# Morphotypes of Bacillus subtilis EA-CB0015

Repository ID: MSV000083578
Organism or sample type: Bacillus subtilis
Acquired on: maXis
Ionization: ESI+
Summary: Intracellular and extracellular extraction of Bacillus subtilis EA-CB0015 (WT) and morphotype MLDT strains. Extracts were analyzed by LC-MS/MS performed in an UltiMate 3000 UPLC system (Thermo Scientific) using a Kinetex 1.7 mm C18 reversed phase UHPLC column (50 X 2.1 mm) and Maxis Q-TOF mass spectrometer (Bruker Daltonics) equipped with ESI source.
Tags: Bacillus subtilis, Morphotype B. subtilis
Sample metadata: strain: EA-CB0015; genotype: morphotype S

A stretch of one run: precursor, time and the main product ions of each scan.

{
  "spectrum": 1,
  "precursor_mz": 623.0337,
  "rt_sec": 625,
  "peak_list": {"623.0344": 875, "564.4683": 143, "563.4580": 113, "558.0172": 290, "541.0142": 179, "540.0010": 1000, "478.9976": 133, "477.9890": 462, "455.9887": 550, "415.9773": 231, "413.9716": 200, "395.9565": 189, "393.9679": 473, "373.9734": 108, "351.9625": 143, "331.9586": 206, "329.9572": 127, "290.9239": 161}
}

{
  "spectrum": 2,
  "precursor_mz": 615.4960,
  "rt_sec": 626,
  "peak_list": {"615.4933": 1000, "613.4775": 50, "613.3671": 6, "587.4615": 17, "559.5164": 22, "473.3576": 11, "364.2188": 7, "363.2112": 37, "209.0750": 5}
}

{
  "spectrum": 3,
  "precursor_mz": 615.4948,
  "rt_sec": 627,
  "peak_list": {"615.4976": 1000, "613.4819": 700, "613.3982": 49, "612.5884": 25, "587.4220": 31, "574.3953": 23, "560.5297": 40, "559.5167": 126, "556.4162": 33, "455.3921": 35, "363.2373": 29, "361.2000": 34, "340.3708": 29, "293.8884": 25, "245.0910": 23, "215.1326": 26, "181.0880": 26, "180.0715": 32}
}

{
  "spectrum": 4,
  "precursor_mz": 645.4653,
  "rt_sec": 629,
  "peak_list": {"642.3581": 56, "629.4960": 75, "601.5511": 73, "601.3835": 57, "579.4872": 128, "578.4833": 564, "577.4783": 1000, "573.4147": 62, "413.2915": 56, "349.2251": 54, "273.1771": 65, "264.9576": 63, "233.1145": 87, "225.1145": 56, "213.1384": 65, "169.0859": 61, "165.1265": 61, "152.1551": 65}
}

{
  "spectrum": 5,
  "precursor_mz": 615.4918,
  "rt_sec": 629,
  "peak_list": {"615.4979": 1000, "613.4800": 573, "613.4196": 58, "613.3677": 46, "456.3708": 35, "455.3869": 121, "364.2139": 42, "315.1539": 35, "253.1502": 44, "248.0914": 35, "247.1352": 34, "217.0273": 37, "207.0597": 36, "181.0817": 112, "165.1146": 34, "109.1027": 37}
}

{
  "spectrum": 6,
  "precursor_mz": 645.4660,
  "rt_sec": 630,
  "peak_list": {"629.4654": 59, "579.4920": 138, "578.4807": 359, "577.4797": 1000, "577.1566": 56, "523.4717": 58, "515.3351": 72, "487.3614": 63, "309.1657": 44, "301.2095": 74, "287.1822": 65, "277.1305": 49, "249.1100": 45, "235.0924": 45, "197.0787": 59, "187.0781": 80, "186.1397": 47, "98.1059": 59}
}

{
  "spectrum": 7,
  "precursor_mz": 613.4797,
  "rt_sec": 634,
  "peak_list": {"613.4711": 1000, "611.3328": 50, "557.4235": 70, "456.3832": 54, "367.1920": 49, "367.1251": 56, "305.1430": 53, "304.1558": 61, "301.1678": 53, "300.2731": 68, "299.3090": 62, "259.1337": 51, "249.1127": 58, "237.1818": 48, "217.1129": 46, "214.0394": 46, "179.1115": 50, "115.9685": 52}
}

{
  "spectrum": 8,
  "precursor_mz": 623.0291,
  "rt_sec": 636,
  "peak_list": {"623.0338": 963, "558.0056": 493, "540.0035": 1000, "539.9489": 217, "477.9852": 464, "475.9937": 439, "455.9823": 231, "415.9693": 420, "413.9723": 142, "393.9479": 219, "353.9507": 203, "331.9474": 263, "290.9319": 129, "289.9430": 305, "248.9810": 129, "247.9921": 166, "211.1025": 130, "125.9965": 136}
}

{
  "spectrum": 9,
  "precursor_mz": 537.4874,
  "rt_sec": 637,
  "peak_list": {"448.2260": 44, "444.8307": 44, "337.8092": 49, "319.1784": 46, "311.2852": 93, "300.2927": 52, "299.3055": 154, "284.2902": 66, "283.2848": 193, "282.2774": 1000, "281.2938": 221, "265.0984": 55, "256.2667": 89, "251.0921": 47, "245.1612": 50, "239.2369": 50, "174.1277": 47, "137.0546": 49}
}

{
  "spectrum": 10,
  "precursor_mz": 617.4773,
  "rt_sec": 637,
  "peak_list": {"617.4797": 1000, "615.5890": 95, "615.4991": 242, "614.4832": 164, "589.4531": 75, "463.1543": 67, "365.1929": 77, "361.3265": 60, "351.2070": 72, "331.1967": 62, "327.2699": 68, "313.2794": 101, "299.2612": 138, "246.1757": 60, "203.1024": 72, "181.0797": 82, "165.0867": 57, "141.0978": 59}
}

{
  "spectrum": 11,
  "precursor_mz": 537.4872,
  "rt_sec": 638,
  "peak_list": {"537.4942": 90, "457.3863": 53, "354.8114": 55, "335.1747": 54, "311.2878": 66, "309.1085": 89, "299.3045": 308, "283.2768": 165, "282.2788": 1000, "281.2889": 59, "256.2709": 71, "209.0706": 55, "207.2072": 71, "205.0833": 77, "137.1213": 65, "109.1063": 102, "98.0766": 64, "95.0764": 74}
}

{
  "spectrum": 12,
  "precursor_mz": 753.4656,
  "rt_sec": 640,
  "peak_list": {"753.4666": 555, "750.5212": 31, "711.3893": 35, "538.4932": 84, "537.4833": 192, "497.2302": 32, "489.2663": 31, "475.2425": 56, "359.2375": 37, "301.2132": 66, "299.2598": 64, "225.2199": 55, "216.9883": 85, "198.9734": 1000, "176.9935": 45}
}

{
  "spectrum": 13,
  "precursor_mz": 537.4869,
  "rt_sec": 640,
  "peak_list": {"535.2643": 57, "534.2684": 57, "453.7810": 53, "379.1851": 54, "355.1523": 53, "311.2931": 129, "309.0953": 77, "300.3169": 64, "299.3016": 150, "299.2761": 57, "284.2905": 88, "283.2798": 216, "282.2790": 1000, "281.2929": 287, "256.2700": 57, "239.2265": 67, "223.0639": 53, "125.1366": 57}
}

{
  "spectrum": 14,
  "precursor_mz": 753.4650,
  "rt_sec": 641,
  "peak_list": {"753.4625": 399, "538.4916": 54, "537.4822": 158, "497.2199": 77, "409.1696": 48, "299.2559": 51, "216.9819": 190, "200.9822": 44, "199.9781": 43, "198.9749": 1000, "176.9896": 61}
}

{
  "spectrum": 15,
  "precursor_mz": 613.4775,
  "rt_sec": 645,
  "peak_list": {"613.4786": 1000, "586.4595": 14, "369.1731": 15, "361.1933": 17, "357.0654": 18, "325.1560": 17, "313.2774": 19, "311.2898": 15, "311.1804": 15, "299.2542": 30, "295.1158": 13, "282.2845": 19, "239.2300": 24, "196.1073": 13, "181.0828": 25, "177.0042": 16, "134.0394": 16, "106.0540": 22}
}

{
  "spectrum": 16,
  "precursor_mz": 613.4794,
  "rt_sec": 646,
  "peak_list": {"613.4821": 1000, "541.3825": 29, "437.1841": 33, "361.1947": 29, "328.2736": 30, "312.2619": 28, "299.2564": 40, "283.3010": 31, "282.2720": 26, "226.9462": 29, "207.1355": 28, "197.0771": 37, "179.0995": 28, "138.0662": 35, "137.0590": 46, "111.1221": 32}
}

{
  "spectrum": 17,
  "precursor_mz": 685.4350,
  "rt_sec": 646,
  "peak_list": {"685.4344": 1000, "681.3878": 39, "609.3923": 31, "578.4925": 31, "449.3534": 35, "433.2305": 35, "363.2705": 33, "341.2318": 35, "339.1349": 42, "335.1493": 31, "331.1801": 31, "271.1119": 31, "251.1220": 32, "209.0733": 45, "197.0781": 60, "181.0819": 38, "156.1407": 37, "137.0620": 33}
}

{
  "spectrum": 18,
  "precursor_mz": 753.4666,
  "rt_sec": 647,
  "peak_list": {"753.4599": 519, "538.4816": 45, "537.4849": 187, "511.2391": 31, "497.2270": 31, "437.2108": 31, "301.2027": 46, "299.2585": 59, "239.2331": 55, "237.1092": 31, "216.9856": 177, "198.9735": 1000}
}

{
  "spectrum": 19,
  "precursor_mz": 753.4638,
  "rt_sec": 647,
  "peak_list": {"753.4678": 602, "679.4243": 46, "538.4885": 39, "537.4800": 121, "497.2331": 58, "476.2307": 33, "475.2540": 40, "423.1820": 47, "301.2008": 30, "299.2604": 33, "216.9848": 181, "200.9852": 34, "198.9737": 1000, "195.0036": 39}
}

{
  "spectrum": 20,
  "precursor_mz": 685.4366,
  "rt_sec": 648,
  "peak_list": {"685.4365": 1000, "683.6084": 37, "682.7023": 47, "665.3644": 34, "547.6981": 39, "545.4568": 34, "518.4248": 47, "505.1992": 37, "341.0979": 43, "298.2766": 39, "252.0936": 35, "211.1040": 35, "207.1186": 52, "195.1013": 48, "181.0835": 54, "174.9975": 33, "119.0101": 34, "109.1048": 75}
}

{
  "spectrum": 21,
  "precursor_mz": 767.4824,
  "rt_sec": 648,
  "peak_list": {"767.4799": 665, "552.5089": 147, "551.4985": 159, "511.2460": 54, "497.2182": 122, "475.2400": 108, "449.2252": 52, "423.2280": 64, "381.1939": 63, "327.3008": 49, "315.2299": 47, "216.9864": 159, "209.0913": 45, "199.9765": 54, "198.9736": 1000, "176.9933": 63, "155.0158": 76, "132.9830": 45}
}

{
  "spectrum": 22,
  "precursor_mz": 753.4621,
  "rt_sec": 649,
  "peak_list": {"753.4674": 467, "539.5022": 38, "538.4968": 75, "537.4896": 168, "497.2169": 32, "225.2205": 38, "216.9840": 124, "198.9745": 1000, "176.9923": 55}
}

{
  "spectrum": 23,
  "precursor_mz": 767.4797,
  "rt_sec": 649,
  "peak_list": {"767.4786": 1000, "552.5084": 91, "551.5044": 349, "497.2211": 191, "427.2656": 78, "423.1822": 94, "330.1847": 73, "327.2786": 88, "315.2268": 152, "287.1894": 67, "271.1168": 70, "265.1154": 70, "235.1244": 112, "216.9819": 191, "198.9740": 959, "198.9334": 91, "102.1299": 69, "101.0724": 77}
}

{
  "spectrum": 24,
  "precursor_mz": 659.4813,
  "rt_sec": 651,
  "peak_list": {"593.5128": 103, "592.5012": 280, "591.4955": 1000, "591.4037": 37, "560.4739": 32, "537.4841": 74, "404.1945": 31, "336.2091": 36}
}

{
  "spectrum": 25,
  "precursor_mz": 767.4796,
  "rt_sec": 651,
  "peak_list": {"767.4837": 606, "591.4990": 46, "552.5156": 96, "551.4913": 213, "511.2295": 55, "497.2208": 73, "401.1998": 40, "321.1660": 41, "315.2021": 55, "314.2802": 45, "302.1010": 43, "299.2623": 73, "216.9865": 186, "199.9769": 101, "198.9749": 1000, "176.9946": 65, "163.8660": 48, "139.0795": 42}
}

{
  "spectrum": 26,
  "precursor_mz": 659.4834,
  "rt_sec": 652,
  "peak_list": {"657.5233": 55, "593.5030": 63, "592.4986": 320, "591.4946": 1000, "591.4345": 99, "559.4617": 73, "539.4973": 54, "537.4909": 138, "410.2187": 61, "319.1924": 62, "318.1620": 58, "275.1409": 56, "239.2377": 76, "239.0903": 61, "197.0770": 109, "179.1146": 107, "165.0992": 55, "120.9656": 119}
}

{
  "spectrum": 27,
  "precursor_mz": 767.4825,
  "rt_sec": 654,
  "peak_list": {"767.4881": 606, "552.4958": 44, "551.4940": 109, "525.2774": 30, "489.2697": 33, "475.2438": 52, "423.1951": 39, "216.9835": 86, "198.9742": 1000}
}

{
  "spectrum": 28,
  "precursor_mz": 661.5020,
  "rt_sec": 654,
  "peak_list": {"661.5007": 1000, "659.5145": 10, "634.4984": 7, "633.4724": 9, "618.4986": 6, "593.4975": 16, "592.4941": 56, "591.4940": 147, "591.4190": 7, "538.4897": 10, "519.3714": 10, "495.2744": 16, "439.2131": 6, "410.2171": 7, "409.2150": 47, "381.1843": 7, "319.1860": 12, "315.2234": 7}
}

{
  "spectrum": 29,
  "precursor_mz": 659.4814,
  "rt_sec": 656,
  "peak_list": {"593.4949": 62, "592.5004": 284, "591.4929": 1000, "559.4634": 70, "545.4141": 38, "537.4872": 38, "537.4476": 42, "287.1999": 32, "109.1038": 38}
}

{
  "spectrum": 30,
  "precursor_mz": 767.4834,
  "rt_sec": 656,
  "peak_list": {"767.4801": 591, "552.4984": 57, "551.5104": 101, "551.4341": 34, "511.2519": 34, "498.2250": 49, "497.2216": 41, "475.2522": 47, "443.1909": 42, "415.2318": 40, "299.2435": 34, "216.9824": 124, "214.9455": 52, "200.9729": 37, "199.9745": 64, "198.9736": 1000, "186.9957": 33, "176.9926": 77}
}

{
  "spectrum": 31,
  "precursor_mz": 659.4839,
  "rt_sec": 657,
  "peak_list": {"593.5086": 75, "592.4965": 359, "591.4955": 1000, "559.4703": 42, "545.4194": 108, "538.4844": 34, "537.4869": 69, "439.2035": 33, "315.2315": 32, "299.2613": 55}
}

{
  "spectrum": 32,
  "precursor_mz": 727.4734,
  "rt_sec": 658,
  "peak_list": {"725.4364": 51, "687.4426": 45, "686.4391": 89, "685.4402": 147, "592.4940": 145, "591.4907": 260, "591.4391": 43, "559.4604": 60, "552.4985": 38, "537.4901": 152, "198.9748": 109, "195.0025": 1000}
}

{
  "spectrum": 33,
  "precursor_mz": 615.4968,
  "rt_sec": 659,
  "peak_list": {"615.4970": 1000, "613.5599": 12, "613.4709": 16, "612.2952": 13, "571.4990": 13, "557.3674": 14, "529.3831": 14, "363.1906": 18, "351.1486": 12, "335.1411": 15, "317.1697": 23, "286.0779": 12, "285.2544": 12, "243.0655": 13, "197.0746": 17, "193.0828": 15, "181.0802": 12, "151.0714": 14}
}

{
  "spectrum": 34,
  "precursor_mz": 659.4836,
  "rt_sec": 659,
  "peak_list": {"593.5047": 130, "592.4951": 346, "591.4969": 1000, "591.3616": 38, "545.3993": 40, "537.4847": 39, "299.2552": 42}
}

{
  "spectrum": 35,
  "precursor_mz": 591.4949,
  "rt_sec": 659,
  "peak_list": {"591.4979": 1000, "589.4708": 92, "503.3333": 98, "427.1909": 56, "403.2324": 56, "310.3095": 115, "307.2187": 66, "299.2579": 76, "286.2534": 54, "279.1407": 69, "273.1285": 83, "249.1103": 66, "226.1981": 75, "191.1118": 67, "137.0971": 55, "123.1215": 67, "113.0645": 99, "97.0070": 70}
}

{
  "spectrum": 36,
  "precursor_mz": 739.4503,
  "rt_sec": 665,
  "peak_list": {"739.4422": 551, "737.4915": 58, "665.4164": 76, "552.4924": 58, "551.5007": 216, "523.4691": 210, "435.2141": 59, "409.1763": 65, "397.2213": 53, "299.1256": 54, "287.1767": 56, "223.0979": 54, "207.2085": 66, "199.9727": 86, "198.9747": 1000, "194.9958": 54, "139.1506": 60, "137.1302": 68}
}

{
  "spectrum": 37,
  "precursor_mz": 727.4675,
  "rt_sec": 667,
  "peak_list": {"725.4317": 112, "686.4420": 88, "685.4350": 254, "685.3808": 64, "592.4973": 173, "591.4969": 439, "538.4887": 49, "537.4836": 283, "510.4493": 40, "509.4597": 62, "234.1258": 38, "229.1367": 41, "225.2313": 38, "198.9741": 123, "195.0020": 1000, "178.9736": 42, "162.0516": 63, "123.0454": 42}
}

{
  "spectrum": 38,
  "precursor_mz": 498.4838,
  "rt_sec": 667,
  "peak_list": {"498.4803": 118, "451.2297": 47, "367.2066": 77, "341.1330": 48, "340.2421": 66, "335.1705": 54, "283.1280": 92, "274.2691": 51, "270.2530": 126, "269.2527": 345, "257.2650": 73, "256.2631": 1000, "249.1421": 61, "247.0947": 65, "179.1059": 97, "178.0880": 58, "123.0821": 48, "116.9723": 68}
}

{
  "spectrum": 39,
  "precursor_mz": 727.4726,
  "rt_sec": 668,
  "peak_list": {"725.4266": 59, "686.4412": 114, "685.4306": 150, "606.3734": 32, "592.4943": 88, "591.4987": 275, "577.4708": 32, "559.4684": 34, "538.4877": 45, "537.4845": 229, "415.2179": 46, "211.2101": 32, "207.2101": 30, "198.9733": 100, "195.0027": 1000}
}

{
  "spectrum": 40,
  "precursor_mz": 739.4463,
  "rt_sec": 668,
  "peak_list": {"739.4551": 540, "736.4868": 71, "665.4198": 69, "647.4553": 80, "552.4979": 78, "551.5040": 364, "497.2230": 78, "409.1752": 109, "347.1495": 70, "279.1173": 81, "263.1351": 73, "216.9874": 96, "209.0821": 76, "199.9747": 75, "198.9737": 1000, "179.0621": 71, "158.0825": 80, "137.1347": 127}
}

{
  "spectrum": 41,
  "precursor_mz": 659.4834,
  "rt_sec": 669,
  "peak_list": {"593.4995": 72, "592.4942": 302, "591.4954": 1000, "559.4699": 95, "537.4886": 117, "495.2595": 48, "443.1252": 43, "383.1179": 41, "371.1005": 53, "332.2540": 41, "285.2409": 98, "277.1413": 51, "253.2287": 43, "239.2398": 75, "211.0422": 45, "194.9999": 47, "109.1054": 76, "100.9966": 56}
}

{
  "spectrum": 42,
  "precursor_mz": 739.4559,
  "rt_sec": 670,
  "peak_list": {"739.4462": 635, "552.5108": 84, "551.5138": 218, "524.4747": 46, "523.4751": 66, "489.2475": 49, "483.2099": 82, "475.2438": 59, "461.2210": 64, "423.1973": 43, "337.1190": 40, "285.2481": 51, "216.9820": 101, "199.9730": 44, "198.9738": 1000, "195.0007": 102, "185.9873": 42, "181.0678": 50}
}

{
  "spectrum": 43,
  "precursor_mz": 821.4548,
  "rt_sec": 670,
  "peak_list": {"755.4935": 240, "754.4679": 353, "753.4673": 1000, "551.5008": 102, "538.3948": 68, "515.0007": 64, "497.2202": 120, "475.2679": 66, "335.1852": 68, "299.2513": 106, "294.9843": 84, "223.0742": 77, "216.9829": 90, "198.9745": 740, "169.1949": 64, "133.0623": 62, "124.0865": 79, "101.0758": 83}
}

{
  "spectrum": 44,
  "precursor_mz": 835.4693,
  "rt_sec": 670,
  "peak_list": {"769.4598": 69, "768.4967": 227, "768.3958": 62, "767.4800": 1000, "767.3624": 76, "433.1688": 55, "333.1511": 50, "329.1544": 54, "267.1217": 76, "256.9178": 56, "238.9692": 64, "216.9852": 51, "198.9747": 345, "193.1199": 62, "151.0190": 50, "132.9879": 52, "124.0873": 64, "121.0676": 55}
}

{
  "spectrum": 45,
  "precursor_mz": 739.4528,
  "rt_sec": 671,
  "peak_list": {"739.4536": 602, "737.4603": 66, "606.5123": 100, "605.5112": 84, "551.5002": 132, "523.4759": 89, "483.2087": 60, "475.2354": 105, "461.2262": 60, "323.1532": 97, "237.1104": 75, "216.9798": 172, "216.9522": 76, "198.9740": 1000, "195.0083": 139, "158.9659": 76, "151.1487": 85, "137.1312": 81}
}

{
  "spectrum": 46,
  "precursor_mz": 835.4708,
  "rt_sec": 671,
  "peak_list": {"769.4692": 103, "768.4850": 413, "767.4899": 1000, "767.3813": 99, "753.4497": 72, "524.1279": 79, "517.3739": 67, "503.2613": 68, "497.2339": 96, "409.2331": 64, "231.2121": 64, "226.9490": 80, "216.9909": 69, "210.0796": 64, "198.9739": 899, "173.0535": 61, "172.1171": 70, "132.9884": 63}
}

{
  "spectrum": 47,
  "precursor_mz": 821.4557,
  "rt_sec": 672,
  "peak_list": {"819.6785": 80, "773.3956": 64, "763.6336": 65, "755.4755": 162, "754.4766": 287, "753.4660": 1000, "751.4850": 80, "685.4637": 92, "483.2362": 80, "361.2007": 64, "302.9774": 75, "299.2571": 80, "209.0765": 68, "198.9753": 857, "198.9452": 111, "189.0451": 67, "176.0648": 63, "101.0768": 75}
}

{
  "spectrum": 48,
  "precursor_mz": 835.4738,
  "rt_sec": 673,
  "peak_list": {"835.4783": 61, "769.4672": 122, "768.4865": 327, "768.4117": 56, "767.4861": 1000, "767.4020": 77, "662.0146": 70, "546.2764": 61, "489.2509": 69, "461.2193": 55, "451.0979": 63, "269.0228": 69, "268.9912": 65, "216.9838": 132, "198.9741": 565, "184.9873": 83, "124.0877": 57, "111.0769": 67}
}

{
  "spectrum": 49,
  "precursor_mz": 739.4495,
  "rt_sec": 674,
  "peak_list": {"739.4462": 632, "737.4708": 54, "736.4818": 72, "606.5095": 69, "605.5038": 121, "552.5078": 96, "551.4985": 279, "524.4886": 55, "523.4799": 76, "424.1951": 45, "326.9960": 42, "287.1941": 56, "265.1368": 40, "216.9908": 69, "198.9731": 1000, "176.9920": 49, "169.0069": 39, "165.1659": 39}
}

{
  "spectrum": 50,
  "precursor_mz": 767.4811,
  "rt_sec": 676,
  "peak_list": {"767.4824": 602, "552.5109": 34, "551.5051": 54, "503.2786": 37, "497.2289": 48, "475.2426": 34, "423.1776": 35, "315.2212": 36, "287.1925": 44, "216.9843": 106, "199.9772": 64, "198.9741": 1000, "176.9930": 46}
}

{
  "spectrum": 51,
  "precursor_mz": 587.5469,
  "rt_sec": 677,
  "peak_list": {"587.5471": 1000, "585.5544": 112, "585.3580": 59, "543.4653": 64, "445.9836": 59, "333.2029": 67, "315.1923": 80, "311.2899": 104, "300.2913": 62, "285.2976": 118, "284.3030": 220, "267.1219": 62, "265.0506": 59, "203.1388": 67, "173.0177": 62, "165.8297": 60, "148.1209": 81, "110.0808": 94}
}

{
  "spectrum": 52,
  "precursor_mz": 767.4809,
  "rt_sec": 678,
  "peak_list": {"767.4819": 572, "552.5062": 32, "551.5076": 72, "497.2236": 74, "423.1803": 35, "216.9854": 118, "199.9788": 62, "198.9740": 1000, "176.9928": 35}
}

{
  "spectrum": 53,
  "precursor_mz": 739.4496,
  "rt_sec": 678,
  "peak_list": {"739.4479": 571, "606.5383": 56, "605.5068": 206, "551.5018": 192, "523.4662": 99, "497.2238": 105, "483.2090": 96, "475.2360": 48, "429.2434": 58, "385.1981": 50, "301.2075": 57, "300.2566": 48, "287.1914": 106, "255.0564": 47, "216.9849": 96, "198.9743": 1000, "195.0061": 68, "176.9939": 83}
}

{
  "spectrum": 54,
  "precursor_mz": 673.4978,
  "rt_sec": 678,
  "peak_list": {"657.0908": 81, "607.5372": 136, "606.5157": 412, "605.5100": 1000, "551.5046": 120, "278.1305": 53, "278.1021": 61, "265.1223": 53, "261.1780": 84, "256.9504": 71, "238.1158": 93, "237.0014": 60, "223.0910": 85, "206.9788": 61, "183.0481": 48, "140.0414": 47, "123.0394": 47, "120.9762": 61}
}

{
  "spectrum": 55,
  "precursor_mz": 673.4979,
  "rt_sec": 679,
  "peak_list": {"671.5816": 62, "607.5099": 102, "606.5131": 399, "605.5117": 1000, "574.4778": 49, "551.5093": 43, "509.4578": 35, "453.1953": 35, "423.2052": 36, "323.1502": 42, "309.1775": 56, "288.2080": 37, "287.1951": 35, "252.8779": 35, "151.1505": 47, "120.9681": 43, "105.0775": 35, "100.1159": 40}
}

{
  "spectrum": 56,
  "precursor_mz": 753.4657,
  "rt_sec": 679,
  "peak_list": {"753.4611": 495, "537.4850": 73, "497.2211": 72, "475.2403": 34, "301.2010": 41, "216.9824": 212, "199.9774": 55, "198.9740": 1000, "197.0785": 31}
}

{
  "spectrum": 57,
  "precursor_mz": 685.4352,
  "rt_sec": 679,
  "peak_list": {"685.4335": 1000, "681.5649": 39, "587.5033": 50, "483.2000": 43, "483.0055": 39, "367.1623": 36, "349.1558": 41, "323.0650": 37, "299.1205": 53, "285.1067": 36, "261.0739": 42, "247.0774": 38, "223.0952": 64, "211.0946": 41, "177.0988": 44, "164.0238": 40, "150.0146": 48, "141.0555": 45}
}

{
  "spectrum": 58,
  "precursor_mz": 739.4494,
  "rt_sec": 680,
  "peak_list": {"739.4475": 622, "607.5275": 64, "606.5197": 101, "605.5074": 604, "552.5145": 149, "551.5002": 236, "523.4722": 159, "483.2029": 55, "475.2400": 74, "313.2848": 58, "275.0522": 44, "257.0164": 38, "216.9803": 99, "198.9737": 1000, "195.0048": 52, "191.1019": 47, "181.0919": 40, "123.1176": 75}
}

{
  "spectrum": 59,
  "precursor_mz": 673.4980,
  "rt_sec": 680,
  "peak_list": {"607.5145": 76, "606.5146": 469, "605.5081": 1000, "605.4346": 101, "605.3590": 61, "574.4821": 33, "551.5214": 62, "551.4737": 40, "331.2127": 32, "329.2420": 45, "158.9634": 32, "113.0612": 30}
}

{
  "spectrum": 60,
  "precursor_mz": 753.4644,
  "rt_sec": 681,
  "peak_list": {"753.4711": 559, "538.4993": 61, "537.4821": 63, "497.2174": 78, "475.2390": 60, "423.1781": 46, "401.1989": 36, "299.2550": 68, "216.9848": 146, "199.9794": 48, "198.9742": 1000, "194.9998": 35, "176.9898": 31}
}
